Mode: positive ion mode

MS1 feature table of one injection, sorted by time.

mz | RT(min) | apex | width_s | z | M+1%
564.566 | 16.70 | 3.8e1 | 3 | - | -
609.631 | 16.70 | 2.9e1 | 4 | - | -
649.641 | 16.70 | 2.6e1 | 9 | - | -
103.962 | 16.70 | 2.4e1 | 15 | - | -
509.491 | 16.70 | 1.6e1 | 4 | - | -
715.231 | 16.70 | 1.3e1 | 5 | - | -
634.638 | 16.71 | 4.1e1 | 8 | - | -
644.620 | 16.71 | 2.8e1 | 5 | - | -
436.351 | 16.71 | 2.4e1 | 4 | - | -
136.030 | 16.71 | 1.2e1 | 7 | - | -
520.504 | 16.72 | 1.7e1 | 3 | - | -
585.530 | 16.72 | 1.2e1 | 5 | - | -
595.597 | 16.73 | 2.9e1 | 4 | - | -
182.201 | 16.73 | 2.7e1 | 2 | - | -
415.285 | 16.73 | 2.0e1 | 3 | - | -
712.672 | 16.73 | 1.4e1 | 6 | - | -
576.548 | 16.73 | 3.6e1 | 6 | - | -
616.593 | 16.73 | 3.4e1 | 9 | - | -
574.544 | 16.73 | 3.0e1 | 9 | - | -
554.573 | 16.73 | 3.0e1 | 6 | - | -
647.628 | 16.73 | 2.0e1 | 4 | - | -
146.987 | 16.74 | 3.7e1 | 18 | - | -
664.667 | 16.74 | 3.4e1 | 5 | - | -
548.533 | 16.74 | 2.7e1 | 6 | - | -
184.992 | 16.74 | 1.7e1 | 6 | - | -
546.509 | 16.74 | 1.6e1 | 8 | - | -
531.436 | 16.74 | 1.5e1 | 3 | - | -
651.693 | 16.74 | 1.2e1 | 5 | - | -
582.602 | 16.75 | 4.2e1 | 4 | - | -
636.658 | 16.75 | 3.5e1 | 5 | - | -
577.550 | 16.75 | 2.3e1 | 7 | - | -
691.704 | 16.75 | 2.2e1 | 4 | - | -
672.665 | 16.75 | 2.0e1 | 2 | - | -
589.567 | 16.75 | 1.9e1 | 3 | - | -
273.180 | 16.76 | 4.3e1 | 11 | - | -
577.560 | 16.76 | 3.0e1 | 4 | - | -
537.517 | 16.76 | 1.8e1 | 2 | - | -
598.623 | 16.76 | 1.6e1 | 3 | - | -
619.468 | 16.76 | 1.0e1 | 4 | - | -
688.659 | 16.77 | 2.9e1 | 4 | - | -
554.582 | 16.78 | 3.4e1 | 7 | - | -
553.558 | 16.78 | 3.0e1 | 11 | - | -
595.611 | 16.78 | 3.0e1 | 6 | - | -
406.341 | 16.78 | 2.1e1 | 5 | - | -
217.114 | 16.78 | 1.9e1 | 5 | - | -
671.647 | 16.78 | 1.5e1 | 4 | - | -
507.456 | 16.78 | 1.4e1 | 4 | - | -
301.169 | 16.78 | 1.3e1 | 3 | - | -
740.696 | 16.78 | 1.2e1 | 3 | - | -
555.467 | 16.78 | 8.1e0 | 11 | - | -
112.113 | 16.78 | 7.1e0 | 5 | - | -
650.656 | 16.79 | 4.4e1 | 5 | - | -
563.534 | 16.79 | 2.5e1 | 4 | - | -
533.497 | 16.79 | 1.8e1 | 5 | - | -
601.554 | 16.79 | 1.8e1 | 5 | - | -
105.959 | 16.79 | 1.4e1 | 4 | - | -
698.644 | 16.79 | 1.2e1 | 8 | - | -
610.632 | 16.80 | 3.9e1 | 4 | - | -
678.693 | 16.80 | 3.6e1 | 6 | - | -
536.523 | 16.80 | 3.5e1 | 6 | - | -
522.524 | 16.80 | 1.9e1 | 6 | - | -
518.478 | 16.80 | 1.5e1 | 7 | - | -
662.673 | 16.81 | 3.3e1 | 7 | - | -
614.558 | 16.81 | 3.1e1 | 4 | - | -
581.579 | 16.81 | 2.5e1 | 7 | - | -
597.632 | 16.81 | 1.9e1 | 4 | - | -
555.573 | 16.81 | 1.9e1 | 7 | - | -
539.547 | 16.81 | 1.7e1 | 4 | - | -
129.993 | 16.81 | 1.3e1 | 4 | - | -
599.553 | 16.81 | 1.3e1 | 5 | - | -
644.618 | 16.82 | 2.4e1 | 3 | - | -
523.505 | 16.82 | 1.7e1 | 4 | - | -
687.667 | 16.82 | 1.1e1 | 4 | - | -
927.250 | 16.82 | 6.1e0 | 7 | - | -
634.635 | 16.83 | 4.4e1 | 9 | - | -
648.651 | 16.83 | 4.2e1 | 14 | - | -
568.580 | 16.83 | 3.4e1 | 3 | - | -
588.551 | 16.83 | 2.6e1 | 4 | - | -
706.727 | 16.83 | 2.4e1 | 3 | - | -
587.521 | 16.83 | 1.8e1 | 7 | - | -
653.693 | 16.83 | 1.4e1 | 4 | - | -
103.137 | 16.83 | 6.1e0 | 4 | - | -
582.593 | 16.84 | 3.7e1 | 4 | - | -
561.511 | 16.84 | 1.9e1 | 4 | - | -
605.581 | 16.84 | 3.3e1 | 11 | - | -
595.601 | 16.84 | 3.2e1 | 7 | - | -
642.612 | 16.84 | 2.3e1 | 5 | - | -
534.503 | 16.84 | 2.2e1 | 5 | - | -
103.965 | 16.84 | 2.1e1 | 6 | - | -
173.084 | 16.84 | 9.6e0 | 6 | - | -
632.613 | 16.85 | 3.9e1 | 8 | - | -
551.539 | 16.85 | 2.8e1 | 10 | - | -
589.553 | 16.85 | 2.0e1 | 6 | - | -
136.028 | 16.85 | 1.2e1 | 7 | - | -
493.472 | 16.85 | 1.0e1 | 5 | - | -
486.513 | 16.85 | 7.8e0 | 4 | - | -
650.665 | 16.86 | 4.1e1 | 12 | - | -
607.597 | 16.86 | 3.6e1 | 6 | - | -
672.665 | 16.86 | 2.5e1 | 5 | - | -
522.502 | 16.86 | 2.2e1 | 4 | - | -
592.601 | 16.87 | 4.3e1 | 4 | - | -
623.638 | 16.87 | 2.6e1 | 8 | - | -
520.489 | 16.87 | 1.8e1 | 3 | - | -
612.665 | 16.87 | 1.6e1 | 5 | - | -
722.653 | 16.87 | 1.0e1 | 3 | - | -
610.641 | 16.88 | 3.5e1 | 7 | - | -
575.536 | 16.88 | 2.8e1 | 7 | - | -
526.542 | 16.88 | 2.4e1 | 10 | - | -
689.663 | 16.89 | 2.0e1 | 4 | - | -
331.224 | 16.89 | 1.2e1 | 4 | - | -
688.686 | 16.90 | 3.4e1 | 4 | - | -
105.962 | 16.90 | 1.2e1 | 5 | - | -
706.717 | 16.90 | 2.3e1 | 2 | - | -
657.608 | 16.90 | 1.7e1 | 6 | - | -
665.698 | 16.90 | 1.3e1 | 4 | - | -
722.765 | 16.90 | 1.0e1 | 5 | - | -
273.178 | 16.91 | 3.6e1 | 13 | - | -
576.557 | 16.91 | 3.3e1 | 8 | - | -
549.520 | 16.91 | 2.6e1 | 4 | - | -
577.550 | 16.91 | 2.4e1 | 6 | - | -
568.593 | 16.92 | 3.9e1 | 9 | - | -
596.604 | 16.92 | 3.6e1 | 5 | - | -
649.661 | 16.92 | 2.2e1 | 2 | - | -
571.501 | 16.92 | 1.5e1 | 4 | - | -
483.397 | 16.92 | 7.1e0 | 5 | - | -
621.614 | 16.93 | 3.2e1 | 3 | - | -
652.667 | 16.93 | 3.1e1 | 6 | - | -
665.668 | 16.93 | 1.7e1 | 4 | - | -
618.599 | 16.94 | 3.9e1 | 9 | - | -
605.594 | 16.94 | 2.8e1 | 3 | - | -
574.552 | 16.94 | 2.7e1 | 5 | - | -
559.517 | 16.94 | 1.2e1 | 3 | - | -
730.751 | 16.94 | 1.0e1 | 4 | - | -
704.714 | 16.95 | 2.2e1 | 5 | - | -
647.641 | 16.95 | 2.2e1 | 4 | - | -
124.090 | 16.95 | 9.1e0 | 8 | - | -
604.594 | 16.95 | 4.3e1 | 6 | - | -
648.663 | 16.95 | 3.9e1 | 4 | - | -
582.594 | 16.95 | 3.9e1 | 5 | - | -
662.667 | 16.95 | 3.8e1 | 6 | - | -
226.960 | 16.95 | 1.0e1 | 4 | - | -
668.649 | 16.96 | 2.6e1 | 5 | - | -
633.620 | 16.96 | 1.8e1 | 2 | - | -
182.199 | 16.97 | 2.9e1 | 3 | - | -
627.564 | 16.97 | 1.6e1 | 4 | - | -
278.215 | 16.97 | 1.3e1 | 3 | - | -
259.165 | 16.98 | 1.0e1 | 9 | - | -
468.474 | 16.98 | 1.0e1 | 4 | - | -
211.182 | 16.99 | 3.4e1 | 3 | - | -
376.328 | 16.99 | 2.7e1 | 4 | - | -
282.280 | 16.99 | 2.1e1 | 3 | - | -
519.474 | 16.99 | 1.0e1 | 5 | - | -
175.157 | 17.00 | 2.0e1 | 4 | - | -
613.547 | 17.00 | 1.8e1 | 7 | - | -
494.479 | 17.00 | 1.7e1 | 4 | - | -
496.497 | 17.00 | 1.4e1 | 5 | - | -
443.341 | 17.01 | 1.7e1 | 3 | - | -
686.656 | 17.01 | 2.4e1 | 9 | - | -
560.528 | 17.01 | 2.1e1 | 3 | - | -
561.519 | 17.01 | 2.1e1 | 4 | - | -
545.496 | 17.01 | 1.2e1 | 5 | - | -
149.028 | 17.02 | 1.7e1 | 3 | - | -
543.474 | 17.02 | 1.0e1 | 5 | - | -
595.618 | 17.03 | 3.3e1 | 5 | - | -
521.521 | 17.03 | 1.1e1 | 3 | - | -
609.617 | 17.04 | 3.4e1 | 6 | - | -
670.641 | 17.04 | 2.4e1 | 4 | - | -
698.656 | 17.04 | 2.2e1 | 6 | - | -
716.726 | 17.04 | 1.8e1 | 4 | - | -
688.678 | 17.05 | 3.0e1 | 5 | - | -
563.540 | 17.05 | 2.7e1 | 6 | - | -
628.588 | 17.05 | 2.6e1 | 5 | - | -
553.555 | 17.05 | 2.4e1 | 4 | - | -
265.965 | 17.05 | 1.9e1 | 4 | - | -
492.458 | 17.05 | 1.3e1 | 4 | - | -
550.549 | 17.06 | 4.2e1 | 15 | - | -
540.563 | 17.06 | 4.2e1 | 7 | - | -
650.673 | 17.06 | 4.2e1 | 3 | - | -
624.647 | 17.06 | 4.2e1 | 8 | - | -
658.621 | 17.06 | 3.7e1 | 5 | - | -
577.559 | 17.06 | 3.2e1 | 10 | - | -
546.515 | 17.06 | 2.3e1 | 6 | - | -
506.474 | 17.06 | 2.2e1 | 9 | - | -
129.996 | 17.06 | 2.0e1 | 10 | - | -
703.681 | 17.06 | 1.8e1 | 6 | - | -
744.730 | 17.06 | 1.5e1 | 4 | - | -
549.522 | 17.06 | 2.3e1 | 5 | - | -
731.714 | 17.06 | 1.5e1 | 5 | - | -
611.646 | 17.07 | 3.4e1 | 4 | - | -
573.521 | 17.07 | 3.1e1 | 8 | - | -
574.542 | 17.07 | 3.0e1 | 4 | - | -
399.323 | 17.07 | 2.6e1 | 5 | - | -
689.677 | 17.07 | 2.5e1 | 7 | - | -
520.495 | 17.07 | 2.5e1 | 4 | - | -
539.555 | 17.07 | 2.2e1 | 4 | - | -
728.709 | 17.07 | 1.9e1 | 4 | - | -
569.609 | 17.07 | 1.5e1 | 4 | - | -
147.939 | 17.07 | 8.1e0 | 2 | - | -
273.182 | 17.08 | 4.3e1 | 9 | - | -
638.665 | 17.08 | 4.1e1 | 5 | - | -
